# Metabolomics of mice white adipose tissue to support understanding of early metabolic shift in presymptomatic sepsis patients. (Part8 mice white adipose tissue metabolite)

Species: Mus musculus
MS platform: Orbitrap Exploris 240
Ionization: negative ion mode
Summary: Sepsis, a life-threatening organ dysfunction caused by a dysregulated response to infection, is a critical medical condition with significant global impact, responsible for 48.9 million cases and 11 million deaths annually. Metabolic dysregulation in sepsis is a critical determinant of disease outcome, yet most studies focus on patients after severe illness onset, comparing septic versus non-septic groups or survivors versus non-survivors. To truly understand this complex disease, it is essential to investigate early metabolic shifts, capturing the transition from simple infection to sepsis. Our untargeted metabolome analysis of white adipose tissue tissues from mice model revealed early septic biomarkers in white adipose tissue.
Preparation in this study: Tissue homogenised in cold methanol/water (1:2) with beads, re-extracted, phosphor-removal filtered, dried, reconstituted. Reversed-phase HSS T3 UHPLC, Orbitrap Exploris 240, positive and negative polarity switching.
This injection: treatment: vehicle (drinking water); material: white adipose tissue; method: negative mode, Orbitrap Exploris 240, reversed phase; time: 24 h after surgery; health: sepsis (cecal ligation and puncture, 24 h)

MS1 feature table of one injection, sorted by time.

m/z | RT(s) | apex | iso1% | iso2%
133.907 | 161 | 9.9e4 | - | -
68.996 | 161 | 3.4e5 | - | -
344.866 | 163 | 5.8e4 | - | -
102.934 | 164 | 7.7e4 | - | -
267.146 | 166 | 9.6e4 | 12 | -
133.907 | 167 | 1.0e5 | - | -
123.902 | 167 | 1.7e5 | - | -
123.878 | 167 | 1.0e5 | - | -
287.926 | 171 | 2.7e5 | - | -
297.955 | 171 | 1.8e5 | 10 | 33
289.923 | 171 | 1.7e5 | - | -
307.984 | 171 | 1.0e5 | 13 | -
68.996 | 173 | 3.2e5 | - | -
322.045 | 173 | 2.4e5 | 10 | -
308.162 | 176 | 7.2e4 | 21 | -
263.071 | 178 | 8.9e4 | - | -
133.907 | 181 | 1.3e5 | - | -
275.919 | 181 | 8.4e4 | - | -
68.996 | 182 | 3.1e5 | - | -
332.031 | 184 | 2.1e5 | - | -
322.003 | 184 | 1.5e5 | 10 | 34
311.974 | 184 | 1.5e5 | - | -
313.971 | 184 | 9.0e4 | - | -
494.790 | 184 | 7.0e4 | - | -
307.856 | 185 | 1.5e5 | - | -
134.865 | 186 | 3.2e5 | - | -
102.949 | 186 | 2.9e5 | - | -
511.793 | 186 | 1.3e5 | 26 | 7
465.787 | 186 | 1.1e5 | - | -
102.934 | 186 | 7.9e4 | - | -
123.902 | 188 | 1.6e5 | - | -
119.908 | 188 | 6.6e4 | - | -
155.874 | 192 | 1.8e5 | - | -
157.872 | 192 | 1.2e5 | - | -
656.715 | 193 | 1.0e5 | - | -
248.904 | 193 | 8.7e4 | - | -
453.786 | 193 | 6.4e4 | - | -
322.045 | 193 | 7.3e4 | - | -
352.853 | 195 | 7.7e4 | - | -
231.871 | 196 | 7.7e4 | - | -
102.934 | 197 | 7.8e4 | - | -
387.001 | 199 | 1.3e5 | 14 | -
288.084 | 199 | 7.9e4 | - | -
276.102 | 199 | 5.9e4 | - | -
68.996 | 200 | 3.6e5 | - | -
366.943 | 200 | 1.6e5 | 14 | 70
376.972 | 200 | 1.0e5 | 12 | 32
402.920 | 200 | 5.9e4 | - | -
229.874 | 201 | 1.9e5 | - | -
249.091 | 201 | 1.3e5 | 12 | -
219.845 | 202 | 2.0e5 | - | -
163.847 | 204 | 2.3e5 | - | -
161.850 | 204 | 2.2e5 | - | -
209.834 | 204 | 1.9e5 | - | -
148.879 | 205 | 8.7e4 | - | -
68.996 | 206 | 2.9e5 | - | -
102.934 | 207 | 6.5e4 | - | -
153.913 | 208 | 1.6e5 | - | -
252.916 | 208 | 7.4e4 | - | -
228.846 | 208 | 6.7e4 | - | -
187.874 | 209 | 1.9e5 | - | -
244.130 | 209 | 1.7e5 | 11 | -
213.873 | 209 | 1.1e5 | - | -
293.885 | 209 | 1.1e5 | - | -
169.907 | 209 | 6.9e4 | - | -
119.908 | 209 | 6.3e4 | - | -
145.881 | 209 | 5.9e4 | - | -
283.856 | 209 | 5.8e4 | - | -
102.949 | 211 | 2.7e5 | 4 | -
125.899 | 211 | 6.9e4 | - | -
326.830 | 211 | 6.2e4 | - | -
203.104 | 213 | 1.1e5 | 11 | -
226.900 | 213 | 7.2e4 | - | -
338.859 | 213 | 6.9e4 | - | -
318.016 | 213 | 5.6e4 | - | -
155.910 | 213 | 5.7e4 | - | -
179.936 | 214 | 1.5e5 | - | -
236.930 | 215 | 1.1e5 | - | -
102.934 | 215 | 8.2e4 | - | -
123.902 | 216 | 1.7e5 | - | -
141.912 | 216 | 5.6e4 | - | -
323.029 | 216 | 8.8e4 | 12 | -
265.890 | 216 | 8.6e4 | - | -
242.887 | 216 | 6.8e4 | - | -
100.934 | 217 | 3.5e5 | - | -
116.929 | 217 | 2.7e5 | - | -
219.863 | 217 | 1.9e5 | - | -
129.867 | 217 | 1.6e5 | - | -
144.923 | 217 | 1.4e5 | - | -
189.871 | 217 | 1.3e5 | - | -
223.902 | 217 | 1.3e5 | - | -
238.875 | 217 | 1.2e5 | - | -
119.908 | 217 | 8.3e4 | - | -
165.844 | 217 | 7.5e4 | - | -
68.996 | 219 | 3.3e5 | - | -
146.923 | 220 | 1.3e5 | - | -
220.909 | 221 | 6.4e4 | - | -
143.884 | 222 | 8.9e4 | - | -
102.934 | 225 | 6.5e4 | - | -
129.936 | 225 | 3.8e5 | 6 | -
173.926 | 225 | 1.5e5 | - | -
122.000 | 225 | 1.2e5 | - | -
266.946 | 225 | 1.2e5 | - | -
85.947 | 225 | 1.2e5 | - | -
119.908 | 225 | 9.9e4 | - | -
148.919 | 225 | 5.7e4 | - | -
335.050 | 226 | 3.6e5 | 10 | -
244.130 | 226 | 3.0e5 | 10 | -
166.013 | 226 | 1.3e5 | - | -
311.944 | 226 | 1.1e5 | - | -
303.913 | 226 | 7.6e4 | 28 | -
301.915 | 226 | 6.2e4 | - | -
102.949 | 227 | 2.9e5 | - | -
312.952 | 227 | 9.3e4 | - | -
124.015 | 227 | 6.9e4 | - | -
430.887 | 227 | 6.6e4 | - | -
281.014 | 228 | 1.4e5 | - | -
264.920 | 228 | 8.6e4 | - | -
266.917 | 228 | 6.5e4 | - | -
397.033 | 228 | 7.1e4 | - | -
406.104 | 230 | 4.1e5 | 16 | -
231.020 | 230 | 3.3e5 | 6 | -
316.109 | 230 | 2.2e5 | - | -
433.948 | 230 | 1.8e5 | 27 | -
350.070 | 230 | 1.7e5 | - | -
321.015 | 230 | 1.3e5 | 13 | -
220.991 | 230 | 1.2e5 | - | -
284.025 | 230 | 1.2e5 | - | -
254.952 | 230 | 1.2e5 | - | -
266.978 | 230 | 1.1e5 | - | -
491.194 | 230 | 1.1e5 | - | -
273.014 | 230 | 9.1e4 | - | -
358.103 | 230 | 8.9e4 | - | -
445.188 | 230 | 8.7e4 | - | -
255.960 | 230 | 6.7e4 | - | -
392.945 | 230 | 6.7e4 | - | -
256.948 | 230 | 6.2e4 | - | -
276.018 | 231 | 3.2e5 | 9 | 9
264.981 | 231 | 3.2e5 | - | -
102.949 | 231 | 3.0e5 | - | -
474.092 | 231 | 2.2e5 | 19 | -
265.989 | 231 | 1.7e5 | - | -
428.087 | 231 | 1.7e5 | 22 | -
389.003 | 231 | 1.2e5 | - | -
346.056 | 231 | 8.5e4 | - | -
287.987 | 231 | 6.6e4 | - | -
421.948 | 231 | 6.2e4 | - | -
342.997 | 231 | 2.4e5 | - | -
596.882 | 231 | 1.3e5 | 28 | -
332.968 | 231 | 6.7e4 | - | -
293.885 | 234 | 9.7e4 | - | -
303.913 | 234 | 7.0e4 | - | -
242.887 | 234 | 6.1e4 | - | -
219.863 | 235 | 1.9e5 | - | -
161.850 | 235 | 1.9e5 | - | -
123.902 | 235 | 1.6e5 | - | -
238.875 | 235 | 1.1e5 | - | -
213.873 | 235 | 9.2e4 | - | -
275.919 | 235 | 7.3e4 | - | -
165.844 | 235 | 6.5e4 | - | -
209.834 | 236 | 1.7e5 | - | -
189.871 | 236 | 1.3e5 | - | -
123.878 | 236 | 8.4e4 | - | -
226.900 | 236 | 6.2e4 | - | -
100.934 | 236 | 3.8e5 | - | -
129.936 | 236 | 2.6e5 | - | -
163.847 | 236 | 1.9e5 | - | -
187.874 | 236 | 1.9e5 | - | -
129.867 | 236 | 1.5e5 | - | -
144.923 | 236 | 1.2e5 | - | -
173.926 | 236 | 1.2e5 | - | -
252.916 | 236 | 8.3e4 | - | -
265.890 | 236 | 8.2e4 | - | -
85.947 | 236 | 7.9e4 | - | -
143.884 | 236 | 7.9e4 | - | -
119.908 | 236 | 7.8e4 | - | -
656.715 | 239 | 8.3e4 | 27 | -
294.110 | 239 | 7.0e4 | - | -
353.060 | 240 | 1.9e5 | 27 | -
606.945 | 241 | 1.3e5 | 34 | -
399.065 | 241 | 1.2e5 | - | -
349.868 | 241 | 9.3e4 | 18 | -
298.050 | 241 | 8.2e4 | - | -
403.008 | 241 | 8.0e4 | - | -
189.040 | 241 | 7.3e4 | - | -
241.083 | 241 | 4.1e5 | 4 | -
275.044 | 241 | 4.0e5 | - | -
494.218 | 241 | 3.2e5 | 16 | -
276.052 | 241 | 3.1e5 | 7 | 34
331.078 | 241 | 3.0e5 | 11 | -
521.382 | 241 | 2.9e5 | 21 | -
336.235 | 241 | 2.9e5 | 16 | -
444.011 | 241 | 2.5e5 | 25 | 6
187.109 | 241 | 2.0e5 | 11 | -
370.196 | 241 | 1.9e5 | 16 | 29
294.088 | 241 | 1.8e5 | 11 | -
448.212 | 241 | 1.4e5 | 29 | -
283.077 | 241 | 1.2e5 | - | -
520.376 | 241 | 1.2e5 | - | -
378.229 | 241 | 1.2e5 | - | -
